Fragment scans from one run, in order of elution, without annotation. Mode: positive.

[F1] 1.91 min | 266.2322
102.127 13
206.081 14
220.098 18
230.080 13
230.119 15
242.995 27
248.056 22
248.090 65
248.127 100
248.165 23

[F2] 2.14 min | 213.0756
121.064 13
125.059 10
139.075 13
149.059 19
151.075 13
153.054 29
167.070 100
185.081 10
195.065 52
213.074 92

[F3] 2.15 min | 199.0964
95.048 4
99.044 49
105.033 4
135.080 13
139.039 5
139.075 16
153.091 6
163.075 27
181.085 24
199.094 100

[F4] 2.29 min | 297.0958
181.047 1
209.078 1
233.079 1
235.094 9
237.072 2
251.089 3
253.068 2
253.104 1
279.083 18
297.093 100

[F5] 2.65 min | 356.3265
84.886 41
164.215 40
169.085 43
185.095 41
310.095 45
310.130 42
338.090 100
338.125 46
338.162 78
338.242 53

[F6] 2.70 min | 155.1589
91.054 17
92.060 30
93.066 2
121.098 79
155.159 100

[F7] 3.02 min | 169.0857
81.070 5
95.085 11
109.064 26
111.044 8
123.080 30
127.075 14
141.054 12
141.091 37
151.075 30
169.088 100

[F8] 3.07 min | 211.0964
109.064 9
123.080 9
137.059 9
147.080 17
151.075 46
165.055 9
165.091 59
169.086 14
175.075 9
193.086 100

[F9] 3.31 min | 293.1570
105.033 3
153.110 2
171.121 85
172.124 4
275.147 5
293.157 100

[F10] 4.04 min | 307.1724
185.136 100
186.139 7
307.173 79

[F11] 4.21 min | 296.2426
148.111 21
192.065 30
234.154 100
236.095 39
250.112 27
273.040 18
278.104 32
278.139 45
278.174 34
278.207 17

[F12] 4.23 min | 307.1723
185.136 100
186.140 7
307.173 81

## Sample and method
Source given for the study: environmental samples
Mass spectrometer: LTQ Orbitrap Elite
Study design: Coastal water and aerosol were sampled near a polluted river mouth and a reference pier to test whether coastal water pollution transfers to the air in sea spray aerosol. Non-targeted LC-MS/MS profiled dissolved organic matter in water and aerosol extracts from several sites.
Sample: material: aerosol; latitude and longitude as deposited: 32.63 N, 117.14 W; setting: coastal air; method: LC-MS/MS positive mode, LTQ Orbitrap Elite
Project: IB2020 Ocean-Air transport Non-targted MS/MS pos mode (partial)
